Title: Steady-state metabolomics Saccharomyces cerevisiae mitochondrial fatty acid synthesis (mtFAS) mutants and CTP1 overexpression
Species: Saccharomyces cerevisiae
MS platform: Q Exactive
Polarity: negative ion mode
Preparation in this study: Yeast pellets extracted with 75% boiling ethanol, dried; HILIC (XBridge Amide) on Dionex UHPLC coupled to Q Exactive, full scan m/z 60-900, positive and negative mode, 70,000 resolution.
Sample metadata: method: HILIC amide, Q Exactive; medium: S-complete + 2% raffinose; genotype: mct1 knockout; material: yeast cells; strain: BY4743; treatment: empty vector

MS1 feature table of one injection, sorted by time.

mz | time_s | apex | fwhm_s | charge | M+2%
312.218 | 111 | 2.3e6 | 4 | - | -
150.067 | 111 | 6.9e6 | 4 | - | -
124.016 | 111 | 2.7e6 | 5 | - | -
239.060 | 112 | 8.9e6 | 4 | - | -
311.223 | 112 | 3.2e6 | 6 | - | -
292.228 | 112 | 2.6e6 | 4 | - | -
363.029 | 112 | 2.5e6 | 2 | - | -
365.200 | 112 | 1.5e7 | 1 | 1 | -
380.219 | 112 | 1.5e7 | 2 | - | -
385.179 | 112 | 1.3e7 | 2 | 1 | -
337.169 | 112 | 1.2e7 | 2 | 1 | -
385.146 | 112 | 1.2e7 | 2 | - | -
395.211 | 112 | 1.1e7 | 2 | - | -
285.207 | 112 | 9.4e6 | 4 | 1 | -
341.270 | 112 | 8.5e6 | 4 | 1 | -
283.191 | 112 | 7.7e6 | 2 | - | -
387.143 | 112 | 5.3e6 | 2 | - | -
241.217 | 112 | 5.0e6 | 3 | - | -
171.103 | 112 | 4.4e6 | 4 | - | -
613.338 | 112 | 2.7e6 | 4 | - | -
381.212 | 112 | 2.5e6 | 2 | - | -
493.245 | 112 | 2.4e6 | 2 | - | -
707.110 | 112 | 2.3e6 | 2 | - | -
440.195 | 112 | 2.1e6 | 2 | - | -
340.228 | 112 | 1.4e7 | 4 | 1 | -
337.145 | 112 | 2.2e6 | 2 | - | -
239.202 | 112 | 8.4e6 | 2 | 1 | -
653.302 | 112 | 7.3e6 | 1 | - | -
279.124 | 112 | 5.6e6 | 4 | - | -
727.443 | 112 | 4.8e6 | 4 | 1 | -
445.186 | 112 | 4.6e6 | 4 | 1 | -
82.041 | 112 | 4.4e6 | 3 | - | -
74.160 | 112 | 3.6e6 | 2 | - | -
683.416 | 112 | 2.8e6 | 3 | - | -
409.190 | 112 | 2.4e6 | 3 | - | -
521.171 | 112 | 2.4e6 | 2 | - | -
389.291 | 112 | 2.2e6 | 4 | - | -
299.201 | 112 | 2.2e6 | 3 | - | -
215.165 | 113 | 5.7e6 | 4 | - | -
641.406 | 113 | 4.7e6 | 4 | 1 | -
